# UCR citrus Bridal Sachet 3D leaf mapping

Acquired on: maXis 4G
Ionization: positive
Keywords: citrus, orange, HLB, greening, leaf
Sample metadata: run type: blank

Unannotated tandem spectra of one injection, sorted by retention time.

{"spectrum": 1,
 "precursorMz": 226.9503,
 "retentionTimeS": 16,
 "mz": [84.9564,90.9737,130.9955,149.0055,155.9732,158.9637,159.9658,177.0010,187.9656,192.0980,192.9093,195.9098,197.9968,201.9227,204.9280,210.9244,212.9407,213.9201,217.1003,219.2182,221.9125,223.0561],
 "relInt": [27,55,33,40,48,32,31,28,63,33,29,25,37,37,35,41,41,60,100,30,28,38]}

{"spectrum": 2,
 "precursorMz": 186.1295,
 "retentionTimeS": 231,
 "mz": [97.0561,100.0354,127.0850,131.0455,135.0814,136.9497,145.0997,148.0809,149.1268,155.9537,156.0617,163.1124,164.9619,164.9825,165.0687,166.9390,181.1247,181.9478,182.1418,186.1269],
 "relInt": [11,16,11,14,7,11,9,9,11,10,16,100,9,27,29,9,32,6,12,43]}

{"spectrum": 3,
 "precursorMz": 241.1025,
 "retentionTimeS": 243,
 "mz": [80.9416,95.0811,131.0049,149.0194,159.9672,163.9719,184.9469,186.8959,188.0150,198.9714,204.9519,206.9920,212.9124,213.9882,217.9878,221.0052,223.0878,225.7841,231.0543,241.1030],
 "relInt": [5,8,6,12,9,7,4,5,10,5,8,6,6,8,5,6,10,5,7,100]}

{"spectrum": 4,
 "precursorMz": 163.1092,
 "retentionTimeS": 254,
 "mz": [84.9566,107.0440,108.0485,114.9630,130.0344,130.9971,135.0779,146.0436,154.9379,160.0335,163.1084],
 "relInt": [4,39,3,4,7,5,31,6,4,5,100]}

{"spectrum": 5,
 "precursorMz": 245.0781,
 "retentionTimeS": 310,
 "mz": [136.0042,136.9155,165.0228,169.0158,175.9964,177.0174,179.0020,182.9895,184.0101,192.0369,198.9923,199.9914,202.9806,205.0566,216.9655,221.9990,234.9940,235.1466,237.9358,245.0782],
 "relInt": [6,8,7,8,7,6,6,5,8,7,10,4,8,6,6,12,6,9,6,100]}

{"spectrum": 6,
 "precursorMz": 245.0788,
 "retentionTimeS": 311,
 "mz": [155.0691,175.0135,177.0888,193.9702,198.9926,199.9332,204.9231,214.0061,215.0187,221.0036,237.0260,241.7452,242.1294,245.0775],
 "relInt": [5,6,5,7,3,7,7,5,7,6,8,8,6,100]}

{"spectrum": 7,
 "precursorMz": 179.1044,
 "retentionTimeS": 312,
 "mz": [84.9537,105.0253,110.9714,112.9873,125.9838,131.9943,134.9932,142.0122,149.0130,158.0216,164.0537,164.0768,167.0237,171.0227,177.0164,179.1041],
 "relInt": [9,14,8,8,9,6,16,10,10,18,12,10,12,21,11,100]}

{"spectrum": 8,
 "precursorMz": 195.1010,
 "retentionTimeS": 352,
 "mz": [95.0448,96.0477,105.0335,121.0249,124.9871,125.0289,135.9397,138.0522,149.0108,149.0557,154.0588,158.0142,165.0552,166.9727,167.0662,168.0716,174.9840,177.0137,185.0640,190.0224,193.0952,195.0984],
 "relInt": [9,7,9,12,6,8,6,7,7,23,9,6,7,7,100,7,9,6,6,7,7,72]}

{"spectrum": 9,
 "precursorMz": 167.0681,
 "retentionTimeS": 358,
 "mz": [84.9553,89.0572,95.0139,95.0476,121.0234,124.0863,125.9870,127.9383,130.9965,139.0379,141.9559,143.9883,144.0294,146.1054,148.9963,149.0584,149.1175,150.0610,151.0609,162.0424,163.0108,167.0683],
 "relInt": [54,10,11,10,16,7,28,9,25,12,7,7,9,9,10,49,5,9,9,6,15,100]}

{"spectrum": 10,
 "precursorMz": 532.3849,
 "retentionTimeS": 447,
 "mz": [89.0555,121.0624,133.0817,134.1038,147.0620,147.0802,149.0945,156.9299,165.0811,176.9360,177.1115,209.1148,233.1912,276.2442,301.0028,388.4615,403.2312,508.2727,515.3548,515.3937,516.3723,532.3885],
 "relInt": [21,11,33,11,13,18,23,10,13,11,30,16,38,10,11,16,24,12,75,31,31,100]}

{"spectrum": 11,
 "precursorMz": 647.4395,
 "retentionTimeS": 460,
 "mz": [87.0421,131.0685,133.0858,135.1118,147.0697,177.1095,189.1289,209.1155,233.1926,234.1961,237.1484,276.9958,277.2179,303.2547,304.2319,321.2449,415.0487,535.3307,537.3420,597.5247,643.9382,647.4423],
 "relInt": [12,29,23,9,13,38,10,18,19,13,8,8,35,9,10,20,9,17,12,10,13,100]}

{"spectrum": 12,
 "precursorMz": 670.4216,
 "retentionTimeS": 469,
 "mz": [155.0633,233.1881,243.1148,259.1105,287.1461,288.1499,319.0354,331.1671,346.1824,364.8126,375.2143,376.2053,391.2100,419.2420,435.2156,436.2255,463.2574,464.2402,597.3243,666.3877,667.4640,670.4185],
 "relInt": [3,3,2,2,2,3,2,2,2,2,2,2,3,2,3,3,3,2,4,1,2,100]}

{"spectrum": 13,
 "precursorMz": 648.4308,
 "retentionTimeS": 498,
 "mz": [87.0435,95.0453,121.0623,133.0829,147.0766,149.0914,162.0997,191.0968,192.1062,231.1791,233.1900,234.1914,237.1433,253.1518,277.2163,278.2137,283.1789,316.8707,334.0379,420.7270,559.3684,648.4307],
 "relInt": [6,5,12,12,13,5,5,6,5,6,17,5,5,5,10,7,5,5,6,6,5,100]}

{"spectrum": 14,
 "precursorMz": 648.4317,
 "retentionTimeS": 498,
 "mz": [87.0387,89.0528,133.0817,147.0776,150.0645,161.1282,175.1115,177.1072,233.1909,255.1621,277.2172,278.2145,283.1761,409.2504,425.4397,444.8693,491.2904,535.3119,574.8730,581.3591,603.3978,648.4293],
 "relInt": [5,12,8,4,3,4,4,7,14,4,19,3,3,4,3,3,3,9,3,5,4,100]}

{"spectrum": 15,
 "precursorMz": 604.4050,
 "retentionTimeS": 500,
 "mz": [89.0549,121.0620,133.0838,135.1076,165.0829,175.1005,177.1057,178.1080,211.1344,233.1871,235.1302,235.1931,259.1533,277.2137,278.2194,286.1773,297.1749,321.2498,332.9185,491.2871,587.3855,604.4056],
 "relInt": [3,8,4,4,5,6,2,3,2,11,2,2,2,5,5,2,4,5,2,4,4,100]}

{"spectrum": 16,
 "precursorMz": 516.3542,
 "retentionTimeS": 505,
 "mz": [89.0546,130.0826,131.0665,132.0663,133.0835,136.0823,147.0786,165.0894,177.1291,191.1058,221.1416,233.1903,277.2160,303.2298,321.2432,359.2073,403.2284,404.2332,441.2375,457.3883,471.3199,516.3561],
 "relInt": [11,4,5,4,14,3,4,16,4,3,6,12,18,3,9,9,14,5,3,3,8,100]}

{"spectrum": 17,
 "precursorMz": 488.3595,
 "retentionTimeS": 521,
 "mz": [87.0377,89.0551,90.9681,119.0396,121.0619,130.9941,133.0820,147.0708,165.0883,167.1047,233.1940,277.2181,359.2080,362.2263,376.7952,397.1889,454.2717,464.7528,471.3300,472.3310,473.3448,488.3619],
 "relInt": [7,39,5,4,37,4,12,4,13,4,5,14,26,4,4,4,4,6,57,7,4,100]}

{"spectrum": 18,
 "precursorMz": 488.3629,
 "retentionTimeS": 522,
 "mz": [89.0557,103.0511,121.0620,133.0842,165.0947,175.0943,178.1178,209.1165,233.1858,271.1532,277.1989,287.1763,323.2584,332.8394,344.8089,353.2193,359.2143,420.2587,431.2552,471.3353,472.3340,488.3630],
 "relInt": [22,7,16,30,32,8,6,7,10,6,6,7,6,7,6,7,21,7,6,83,11,100]}

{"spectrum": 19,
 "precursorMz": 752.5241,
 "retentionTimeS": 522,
 "mz": [89.0580,107.0675,131.0677,133.0832,147.0780,149.0505,149.0979,165.1018,172.0490,216.0917,223.1541,233.1876,234.1895,243.1150,259.2059,275.2413,277.2148,278.2197,685.3801,695.0026,735.4826,752.5189],
 "relInt": [11,4,4,10,6,4,4,4,4,7,4,15,4,4,4,4,14,9,5,6,12,100]}

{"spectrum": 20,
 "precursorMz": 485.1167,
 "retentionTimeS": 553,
 "mz": [89.0577,93.0501,102.0630,133.0837,149.0903,177.1282,209.0125,224.0610,225.0611,225.0814,233.1338,233.1953,257.0536,277.2158,283.0309,298.8447,315.1832,359.2136,471.3352,472.3417,482.2547,485.1170],
 "relInt": [9,5,4,7,4,6,4,9,7,5,5,9,5,10,7,4,4,5,45,6,6,100]}

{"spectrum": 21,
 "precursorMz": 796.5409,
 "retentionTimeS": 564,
 "mz": [89.0526,133.0842,150.0633,165.0869,177.1020,209.1120,233.1898,234.1909,235.1981,265.1599,277.2178,306.2667,321.2440,453.8980,463.2634,688.9725,755.2051,756.3776,780.5377,783.9694,784.7098,796.5479],
 "relInt": [14,14,14,9,7,8,30,15,13,7,55,8,12,8,8,7,8,7,15,7,13,100]}

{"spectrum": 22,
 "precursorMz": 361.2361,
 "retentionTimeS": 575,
 "mz": [133.0900,205.0210,287.1384,333.9172,357.2741,359.3274,361.2398],
 "relInt": [11,9,8,8,6,6,100]}

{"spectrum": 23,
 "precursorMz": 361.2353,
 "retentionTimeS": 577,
 "mz": [80.9410,297.8655,305.1495,324.7988,358.0902,359.0717,361.2387],
 "relInt": [10,13,6,10,6,6,100]}

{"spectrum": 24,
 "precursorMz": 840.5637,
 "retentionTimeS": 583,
 "mz": [89.0552,91.0540,131.0655,132.0991,133.0843,134.0867,159.0999,160.1217,177.1115,217.1688,233.1860,262.1134,277.2138,277.2512,278.2341,323.1597,363.2427,408.8270,485.8347,792.5089,824.5168,840.5629],
 "relInt": [8,11,9,8,39,8,7,7,7,8,34,9,18,8,6,7,9,8,7,7,11,100]}

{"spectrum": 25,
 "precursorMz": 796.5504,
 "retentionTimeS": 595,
 "mz": [87.0406,89.0555,107.0648,121.0588,123.0747,133.0844,150.0642,177.1122,208.1315,210.1226,233.1942,259.2096,268.1160,277.2091,278.2041,331.1794,479.0042,611.7466,779.5044,779.5450,793.9414,796.5443],
 "relInt": [5,18,6,13,6,15,5,13,5,5,16,5,5,19,5,8,6,6,8,5,5,100]}

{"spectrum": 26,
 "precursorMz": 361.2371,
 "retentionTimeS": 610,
 "mz": [182.8758,218.9336,359.2151],
 "relInt": [100,65,54]}

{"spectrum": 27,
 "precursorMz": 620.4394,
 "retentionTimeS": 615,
 "mz": [87.0389,89.0555,121.0612,133.0831,135.0991,147.0772,165.0867,166.0928,177.1106,185.0730,209.1251,233.1912,234.1950,234.2285,277.2134,278.2221,321.2432,341.1853,491.2930,603.4147,604.4144,620.4416],
 "relInt": [2,16,9,13,2,5,1,2,3,1,2,11,4,1,19,2,4,2,4,16,5,100]}

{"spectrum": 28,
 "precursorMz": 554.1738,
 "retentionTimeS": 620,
 "mz": [223.0630,224.0643,225.0415,266.9979,268.9776,281.0472,283.0299,285.0083,287.0090,297.0793,299.0621,300.0582,301.0725,341.0344,355.0695,356.0679,357.0807,371.1007,373.0948,374.1112,551.2851,551.3542],
 "relInt": [45,14,47,23,10,23,11,39,18,30,39,26,13,9,52,25,9,100,24,9,10,9]}

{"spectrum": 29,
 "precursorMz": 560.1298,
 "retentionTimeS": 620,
 "mz": [89.0544,133.0929,149.1015,188.1000,211.1269,225.0613,233.1789,254.1468,277.2159,287.0059,302.0556,321.2393,350.8296,361.0394,372.1016,374.0987,447.2549,544.8395,552.8607,555.3361,558.3207,560.1317],
 "relInt": [12,6,5,5,5,8,9,5,16,7,6,9,6,6,9,6,8,5,7,7,6,100]}

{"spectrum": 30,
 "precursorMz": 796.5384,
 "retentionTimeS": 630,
 "mz": [87.0352,89.0555,122.0703,133.0836,135.0829,155.0379,165.0908,177.1087,203.1544,212.1363,215.0802,233.1861,234.1878,237.1574,253.0417,259.1040,367.2184,580.6719,744.4253,779.4990,780.5101,796.5483],
 "relInt": [4,11,5,10,4,4,14,8,4,4,4,28,4,5,4,4,6,4,4,11,5,100]}

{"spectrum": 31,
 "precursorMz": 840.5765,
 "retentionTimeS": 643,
 "mz": [87.0417,89.0576,118.0821,121.0656,133.0834,147.0777,161.0887,176.1577,187.1453,233.1853,245.0961,246.1019,277.2285,277.9268,353.2171,551.2822,647.1710,669.4218,801.5173,823.5453,824.5421,840.5728],
 "relInt": [5,4,5,7,12,8,4,4,4,16,4,4,11,4,5,4,4,5,4,6,6,100]}

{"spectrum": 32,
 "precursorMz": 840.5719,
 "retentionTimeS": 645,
 "mz": [87.0398,89.0563,121.0653,131.0688,133.0824,164.1271,177.1245,180.8848,200.1051,222.1458,231.1774,233.1871,234.1981,277.2189,346.1822,669.4201,711.4464,756.7035,758.4797,823.5328,837.5107,840.5743],
 "relInt": [6,24,9,5,44,8,6,7,8,5,7,26,6,19,6,7,6,5,8,12,5,100]}

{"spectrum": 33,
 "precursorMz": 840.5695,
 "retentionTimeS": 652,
 "mz": [89.0627,121.0616,133.0831,135.0759,166.0980,179.1080,188.0700,232.0684,233.1872,262.0993,277.2206,335.9596,435.2054,480.8097,569.7774,611.3173,716.4867,758.5060,782.5879,823.5460,824.5460,840.5742],
 "relInt": [9,8,22,10,5,6,6,5,24,5,38,5,6,5,6,8,6,6,6,14,9,100]}

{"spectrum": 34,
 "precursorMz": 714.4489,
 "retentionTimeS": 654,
 "mz": [152.9628,171.0581,175.0929,193.1141,199.0922,210.1170,232.1047,243.1129,294.2141,303.1334,331.1755,375.1976,391.2115,463.2510,479.2335,556.9276,638.2098,647.4428,693.4863,710.5013,711.5051,714.4496],
 "relInt": [2,2,2,2,3,2,2,2,2,2,3,4,6,5,2,2,2,2,3,3,5,100]}

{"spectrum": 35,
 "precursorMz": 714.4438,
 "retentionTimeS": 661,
 "mz": [135.0770,141.0553,155.0679,177.1022,199.0893,216.0921,243.1222,262.1063,277.8027,287.1425,303.1439,356.8321,376.2122,391.1838,412.8712,435.2135,479.2471,641.3437,697.8558,710.4887,711.5067,714.4464],
 "relInt": [2,3,3,3,4,3,3,3,2,7,2,2,2,3,3,4,2,4,2,3,7,100]}

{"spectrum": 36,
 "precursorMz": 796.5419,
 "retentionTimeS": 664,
 "mz": [87.0395,89.0566,119.0425,121.0594,122.0648,133.0833,149.0950,150.0643,173.0958,177.1207,209.1226,233.1882,259.1179,259.2051,277.2155,278.2168,321.2375,354.2245,719.7546,779.5083,793.5260,796.5489],
 "relInt": [16,18,4,7,6,28,9,9,5,6,7,43,4,5,28,11,8,5,4,10,5,100]}

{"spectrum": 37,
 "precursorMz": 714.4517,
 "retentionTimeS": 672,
 "mz": [90.0629,91.0551,172.0647,215.0866,218.0825,228.1278,262.0969,271.1518,277.2071,287.1465,289.1544,311.2979,331.1588,435.2265,514.0091,578.8654,601.3118,641.3401,711.4651,711.5052,712.4350,714.4459],
 "relInt": [2,3,2,4,3,3,4,5,2,6,2,4,3,3,2,2,2,3,2,4,2,100]}

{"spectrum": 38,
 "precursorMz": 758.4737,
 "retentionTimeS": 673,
 "mz": [89.0529,131.0692,216.0910,218.0789,232.0913,243.1198,287.1466,307.1949,315.1725,331.1778,332.1963,419.2345,435.2251,523.2758,626.3779,650.7311,654.2960,696.8423,738.4988,754.5278,755.5289,758.4774],
 "relInt": [4,3,5,2,5,4,2,6,3,4,2,5,3,3,3,2,3,2,2,13,3,100]}

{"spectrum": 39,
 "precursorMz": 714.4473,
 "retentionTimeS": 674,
 "mz": [132.0860,141.0496,155.0642,199.0876,215.0835,246.1134,277.2148,287.1431,289.1434,375.1920,391.1863,463.2527,464.2548,479.2543,507.2803,642.3721,674.3510,693.4788,709.4262,710.5013,711.4934,714.4462],
 "relInt": [2,2,2,3,3,2,2,5,2,2,2,4,2,5,3,2,3,2,2,4,4,100]}

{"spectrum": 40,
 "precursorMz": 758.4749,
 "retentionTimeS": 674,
 "mz": [171.0619,177.1113,200.1006,202.0801,216.0917,233.1928,252.8981,273.1297,277.2165,279.1572,391.1894,406.8543,433.0360,479.2578,523.2738,524.2745,685.3698,687.3690,737.4932,754.5239,755.5264,758.4736],
 "relInt": [5,3,3,2,3,4,2,2,2,4,3,3,2,2,6,3,4,3,2,9,8,100]}

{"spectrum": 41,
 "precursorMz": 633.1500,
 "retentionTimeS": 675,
 "mz": [209.0120,223.0665,225.0423,225.0684,226.0437,227.0416,266.9938,267.9990,285.0132,299.0696,300.0613,301.0604,355.0722,356.0721,357.0674,361.0262,371.1021,372.1037,373.0972,374.0941,447.1157,633.1521],
 "relInt": [4,13,19,4,6,10,7,5,8,12,9,10,5,9,15,7,14,10,25,5,5,100]}

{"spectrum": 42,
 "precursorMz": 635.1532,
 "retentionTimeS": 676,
 "mz": [226.0393,227.0401,228.0336,278.2158,301.0626,357.0737,625.3947,633.1496,635.1523],
 "relInt": [2,4,3,2,3,3,2,100,33]}

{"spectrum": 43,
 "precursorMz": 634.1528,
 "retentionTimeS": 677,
 "mz": [121.0612,165.0840,226.0414,227.0339,286.9573,287.0039,288.0055,299.0640,302.0510,357.0591,358.0837,360.0590,362.0113,364.1485,373.0952,374.0922,498.8274,553.3022,589.8422,614.6121,625.3920,634.1459],
 "relInt": [15,10,8,15,8,12,10,9,11,8,17,8,11,9,14,9,12,8,9,15,14,100]}

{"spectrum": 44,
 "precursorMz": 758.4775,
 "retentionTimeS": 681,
 "mz": [127.0298,148.9576,165.0818,177.1037,178.1389,185.0971,234.1971,287.1681,303.1395,331.1679,523.2712,555.3241,625.3939,685.4059,699.3700,738.4937,740.6575,741.7198,754.5268,755.4755,755.5338,758.4757],
 "relInt": [2,2,4,3,2,2,4,2,2,3,3,2,2,2,2,3,2,2,9,5,9,100]}

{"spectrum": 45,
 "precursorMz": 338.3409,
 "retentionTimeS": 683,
 "mz": [97.0600,109.1004,125.0892,139.1063,171.1686,177.1641,184.8928,191.1783,198.0981,211.8714,227.1297,231.9527,234.0654,237.2193,321.3129,335.3942],
 "relInt": [46,54,28,61,24,91,28,46,50,52,70,41,54,100,61,39]}

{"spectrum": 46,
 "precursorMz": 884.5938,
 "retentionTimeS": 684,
 "mz": [89.0537,133.0850,165.0912,171.0614,175.0970,177.1119,206.9928,208.9710,233.1647,233.1961,261.1271,277.2161,277.2358,357.2082,374.1836,578.9178,669.3966,714.4352,717.4576,868.4711,868.5705,884.5953],
 "relInt": [13,11,8,5,7,11,4,4,6,9,7,6,6,5,5,5,4,5,4,4,5,100]}

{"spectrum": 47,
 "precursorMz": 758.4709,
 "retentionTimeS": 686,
 "mz": [127.0332,155.0688,171.0590,199.0931,200.0949,233.1878,234.1901,243.1310,287.1441,303.1355,331.1730,347.1558,353.7969,391.2016,419.2264,523.2632,545.0129,551.3090,737.4817,754.5266,755.5242,758.4719],
 "relInt": [3,3,2,7,2,3,3,2,3,2,3,3,2,4,2,3,2,2,3,5,3,100]}

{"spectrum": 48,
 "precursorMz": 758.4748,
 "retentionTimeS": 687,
 "mz": [133.0816,155.0668,166.0916,183.0998,199.0831,215.0880,227.1225,228.2069,243.1191,271.1505,278.2237,331.1720,332.2113,419.2222,519.3353,686.3861,737.4873,738.4942,741.6616,754.5240,755.5244,758.4766],
 "relInt": [2,5,2,2,3,3,4,2,4,3,2,4,2,6,2,3,3,2,2,10,3,100]}

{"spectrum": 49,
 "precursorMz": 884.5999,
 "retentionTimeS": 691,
 "mz": [89.0529,123.0736,133.0856,147.0781,148.0832,177.1110,233.1875,234.2011,259.1413,277.2103,278.2203,279.1570,407.7914,579.3648,667.3932,713.4460,714.4393,716.4588,867.5441,868.5640,882.8256,884.5980],
 "relInt": [10,5,25,10,5,21,19,6,6,18,7,6,9,8,6,14,10,6,11,6,6,100]}

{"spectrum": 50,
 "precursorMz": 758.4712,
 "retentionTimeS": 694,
 "mz": [87.0407,121.0598,155.0702,201.0746,227.1169,234.1924,262.0967,303.1998,331.1723,347.1724,359.2144,375.2022,419.2261,463.8370,507.2830,508.2747,551.3068,754.4308,754.5158,755.5129,755.5701,758.4719],
 "relInt": [2,2,3,2,2,3,2,2,3,2,2,2,4,2,3,2,2,2,3,3,2,100]}

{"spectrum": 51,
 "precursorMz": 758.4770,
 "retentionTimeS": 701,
 "mz": [129.0051,141.0499,171.0615,183.0955,200.0973,202.0716,218.0743,246.1132,259.1157,277.2166,331.1680,347.1686,390.2627,403.2316,419.2179,507.2731,685.3610,686.3670,738.5112,754.5284,755.5191,758.4782],
 "relInt": [3,4,4,6,2,2,3,3,4,4,6,3,3,2,4,6,3,3,3,9,6,100]}

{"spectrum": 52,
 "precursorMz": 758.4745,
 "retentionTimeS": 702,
 "mz": [134.0850,166.0951,171.0602,183.1004,186.1262,199.1734,243.1163,244.1214,247.1089,271.1501,287.1500,324.8204,391.1953,435.2212,507.2642,523.2705,685.3669,737.4791,754.5209,755.5427,756.5143,758.4742],
 "relInt": [3,3,3,3,2,2,2,2,2,3,3,2,2,2,2,3,3,2,4,6,3,100]}

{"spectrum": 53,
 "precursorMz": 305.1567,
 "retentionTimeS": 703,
 "mz": [80.9433,184.8871,228.1402,238.9149,245.1031,266.8795,271.1595,290.1907],
 "relInt": [72,45,59,90,100,76,97,52]}

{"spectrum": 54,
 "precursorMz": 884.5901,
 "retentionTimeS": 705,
 "mz": [87.0403,119.0812,121.0640,131.0699,133.0833,149.0960,165.0874,175.1077,177.1217,184.8875,216.9793,233.1881,277.2195,278.2681,288.1480,289.1164,305.1414,362.9748,713.4399,714.4396,757.4589,884.5976],
 "relInt": [16,11,9,12,18,6,9,7,8,6,6,37,22,7,7,7,6,7,21,9,8,100]}

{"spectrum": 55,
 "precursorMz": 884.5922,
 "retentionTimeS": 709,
 "mz": [87.0347,89.0566,103.0594,121.0585,133.0814,135.0805,147.0789,155.0655,159.1171,165.0849,177.1153,216.1013,233.1900,277.2094,416.2565,529.3344,640.3821,713.4396,759.4670,798.1694,867.5703,884.5930],
 "relInt": [5,7,5,7,10,6,12,4,4,8,6,5,15,14,5,5,7,27,5,4,16,100]}

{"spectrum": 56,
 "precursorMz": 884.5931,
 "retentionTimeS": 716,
 "mz": [87.0410,89.0545,133.0830,159.1109,165.0866,171.0753,207.1009,233.1869,276.1092,277.2196,278.2170,303.1490,350.7515,367.2270,397.1985,512.8769,713.4462,867.5667,868.5668,882.5710,882.6463,884.5978],
 "relInt": [15,13,26,8,6,8,8,16,6,32,9,6,6,7,6,6,17,8,15,8,15,100]}

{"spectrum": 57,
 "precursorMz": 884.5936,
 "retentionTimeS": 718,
 "mz": [87.0385,89.0554,119.0428,119.0854,122.0747,133.0963,135.0834,171.0602,175.1036,186.9828,209.1030,233.1900,277.2114,278.2175,287.1593,319.2224,321.2368,713.4694,714.4390,867.5842,882.6106,884.5998],
 "relInt": [4,15,7,6,4,5,6,6,8,5,5,20,24,5,5,5,5,11,11,6,5,100]}

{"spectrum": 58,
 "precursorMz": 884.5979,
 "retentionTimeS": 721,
 "mz": [89.0577,127.0332,133.0814,133.0965,149.9842,165.0889,177.1125,233.1635,233.1881,259.2106,277.2142,278.2323,356.0945,551.3120,571.6323,576.8889,620.6915,669.4277,713.4533,714.4504,757.4723,884.5909],
 "relInt": [8,6,12,9,6,12,14,5,24,8,28,5,5,6,6,5,6,8,28,13,7,100]}

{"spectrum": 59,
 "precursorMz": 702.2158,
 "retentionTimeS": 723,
 "mz": [223.0608,225.0454,226.0436,266.9969,268.9771,281.0487,285.0096,286.0097,297.0805,299.0614,300.0661,355.0703,356.0696,357.0701,359.0286,371.1016,372.1015,373.0980,429.0919,445.1184,446.1178,447.1235],
 "relInt": [47,66,15,23,17,16,52,22,21,80,16,72,29,22,60,100,40,23,35,39,20,18]}

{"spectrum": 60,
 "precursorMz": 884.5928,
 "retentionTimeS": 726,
 "mz": [89.0560,121.0604,131.0684,133.0829,177.1052,177.1249,185.8813,211.1296,233.1895,268.8144,277.2083,278.2136,412.2486,465.2967,713.4485,714.4374,714.4788,769.1566,775.5833,867.5552,868.5627,884.5897],
 "relInt": [22,7,8,14,5,3,5,4,15,5,7,4,6,4,12,6,6,4,4,7,8,100]}

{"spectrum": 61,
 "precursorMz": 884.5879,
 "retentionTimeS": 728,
 "mz": [87.0387,89.0562,119.0509,123.0751,140.0689,147.0769,148.0793,149.0937,175.1106,185.8828,210.1189,233.1910,277.2130,379.7409,654.3975,713.4504,714.4338,819.7980,867.5692,867.6114,881.5971,884.5987],
 "relInt": [8,19,4,5,4,7,4,10,3,4,9,7,11,4,5,22,5,4,4,4,7,100]}

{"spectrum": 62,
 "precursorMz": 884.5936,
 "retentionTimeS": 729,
 "mz": [87.0379,89.0555,121.0630,133.0824,135.0926,147.0778,199.1004,233.1899,234.1982,235.1417,235.9713,237.1316,253.0378,257.1902,277.2128,278.2140,447.2922,551.3115,713.4528,714.4481,867.5463,884.5894],
 "relInt": [6,13,4,13,5,13,4,8,6,5,4,4,5,4,12,6,4,4,26,7,6,100]}

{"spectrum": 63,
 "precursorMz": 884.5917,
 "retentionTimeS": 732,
 "mz": [87.0393,89.0558,117.0890,135.1122,149.0927,149.1315,193.1178,213.0175,221.1469,233.1946,234.1924,247.1974,271.1376,277.2153,278.2198,480.3917,545.3248,713.4424,714.4485,715.4766,867.5580,884.5919],
 "relInt": [6,39,6,6,24,6,7,7,6,22,7,6,6,18,11,6,6,21,14,7,10,100]}
